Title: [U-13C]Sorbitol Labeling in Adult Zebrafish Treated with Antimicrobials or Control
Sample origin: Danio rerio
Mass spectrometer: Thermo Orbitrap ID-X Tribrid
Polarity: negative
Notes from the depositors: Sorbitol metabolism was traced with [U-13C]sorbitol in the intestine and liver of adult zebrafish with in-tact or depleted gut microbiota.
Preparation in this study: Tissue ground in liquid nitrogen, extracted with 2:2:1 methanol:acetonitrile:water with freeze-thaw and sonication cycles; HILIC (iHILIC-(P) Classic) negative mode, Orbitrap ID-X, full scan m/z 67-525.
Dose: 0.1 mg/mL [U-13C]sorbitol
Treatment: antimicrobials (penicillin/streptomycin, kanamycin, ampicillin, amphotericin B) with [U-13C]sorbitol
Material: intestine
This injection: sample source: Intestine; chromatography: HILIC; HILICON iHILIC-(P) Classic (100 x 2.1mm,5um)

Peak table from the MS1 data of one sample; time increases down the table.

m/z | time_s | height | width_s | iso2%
363.066 | 72 | 6.8e3 | 3 | -
627.521 | 72 | 6.2e3 | 3 | -
697.482 | 72 | 6.0e3 | 3 | -
729.487 | 72 | 5.6e3 | 3 | -
745.504 | 72 | 5.5e3 | 2 | -
409.369 | 72 | 5.0e3 | 3 | -
707.502 | 72 | 4.4e3 | 3 | -
444.333 | 72 | 3.8e3 | 2 | -
305.216 | 73 | 9.3e4 | 5 | -
89.024 | 73 | 4.4e4 | 7 | -
651.520 | 73 | 3.2e4 | 3 | -
381.337 | 73 | 3.0e4 | 3 | -
369.338 | 73 | 2.4e4 | 5 | -
677.536 | 73 | 2.0e4 | 4 | -
675.520 | 73 | 2.0e4 | 4 | -
673.505 | 73 | 1.7e4 | 3 | -
727.552 | 73 | 1.7e4 | 3 | -
723.521 | 73 | 1.7e4 | 3 | -
649.504 | 73 | 9.3e3 | 3 | -
695.466 | 73 | 7.4e3 | 3 | -
379.322 | 73 | 7.3e3 | 3 | -
625.505 | 73 | 6.0e3 | 2 | -
397.368 | 73 | 5.9e3 | 2 | -
285.116 | 73 | 5.7e3 | 3 | -
151.043 | 73 | 5.6e3 | 49 | -
442.299 | 73 | 3.8e3 | 2 | -
297.153 | 73 | 7.6e4 | 4 | -
699.520 | 73 | 6.0e4 | 3 | -
119.037 | 73 | 3.4e4 | 5 | -
355.322 | 73 | 2.8e4 | 4 | -
119.037 | 73 | 1.7e4 | 16 | -
725.535 | 73 | 1.6e4 | 3 | -
322.177 | 73 | 1.4e4 | 3 | -
653.536 | 73 | 1.4e4 | 3 | -
679.551 | 73 | 1.2e4 | 2 | -
693.450 | 73 | 1.1e4 | 3 | -
703.552 | 73 | 1.1e4 | 3 | -
596.526 | 73 | 9.7e3 | 2 | -
672.469 | 73 | 6.9e3 | 2 | -
634.541 | 73 | 5.4e3 | 2 | -
437.256 | 73 | 4.6e3 | 2 | -
319.231 | 74 | 4.3e4 | 5 | -
353.342 | 74 | 1.0e4 | 2 | -
239.067 | 74 | 3.4e4 | 5 | -
278.187 | 74 | 2.3e4 | 5 | -
249.149 | 74 | 2.0e4 | 5 | -
266.151 | 74 | 9.8e3 | 4 | -
321.174 | 75 | 1.1e5 | 5 | -
328.224 | 75 | 5.7e4 | 3 | -
409.236 | 75 | 3.9e4 | 5 | -
339.327 | 75 | 2.5e4 | 3 | -
367.357 | 75 | 1.7e4 | 4 | -
306.218 | 75 | 1.7e4 | 4 | -
337.311 | 75 | 1.4e5 | 4 | -
291.200 | 75 | 1.3e5 | 6 | -
328.246 | 75 | 7.0e4 | 1 | -
409.225 | 75 | 2.5e4 | 4 | -
671.466 | 75 | 1.7e4 | 6 | -
143.035 | 75 | 9.0e3 | 3 | -
524.305 | 76 | 1.0e5 | 4 | -
321.243 | 76 | 8.1e4 | 5 | -
81.808 | 76 | 7.6e4 | 5 | -
423.221 | 76 | 6.5e4 | 4 | -
365.342 | 76 | 5.5e4 | 6 | -
311.295 | 76 | 4.8e4 | 6 | -
386.237 | 76 | 4.7e4 | 4 | -
191.180 | 76 | 3.1e4 | 4 | -
410.238 | 76 | 3.0e4 | 4 | -
382.206 | 76 | 2.6e4 | 4 | -
82.059 | 76 | 2.5e4 | 4 | -
497.294 | 76 | 2.4e4 | 5 | -
295.122 | 76 | 2.1e4 | 4 | -
478.263 | 76 | 2.1e4 | 2 | -
341.248 | 76 | 1.9e4 | 3 | -
436.253 | 76 | 1.8e4 | 7 | -
343.264 | 76 | 1.6e4 | 4 | -
326.982 | 76 | 1.5e4 | 4 | -
317.248 | 76 | 1.2e4 | 3 | -
114.936 | 76 | 1.1e4 | 4 | -
434.237 | 76 | 1.4e5 | 5 | -
355.264 | 76 | 1.3e5 | 5 | -
657.489 | 76 | 6.2e4 | 4 | -
173.423 | 76 | 6.1e4 | 5 | -
356.267 | 76 | 6.0e4 | 4 | -
631.473 | 76 | 5.8e4 | 4 | -
297.280 | 76 | 4.7e4 | 4 | -
358.206 | 76 | 4.3e4 | 4 | -
418.326 | 76 | 3.7e4 | 5 | -
89.025 | 76 | 2.9e4 | 5 | -
388.252 | 76 | 2.9e4 | 4 | -
445.369 | 76 | 2.7e4 | 5 | -
471.369 | 76 | 2.7e4 | 3 | -
325.218 | 76 | 2.5e4 | 4 | -
312.299 | 76 | 2.3e4 | 3 | -
355.179 | 76 | 2.0e4 | 4 | -
81.934 | 76 | 1.8e4 | 4 | -
611.504 | 76 | 1.7e4 | 4 | -
103.040 | 76 | 1.1e4 | 4 | -
75.808 | 76 | 9.8e3 | 4 | -
363.209 | 76 | 1.4e5 | 4 | 35
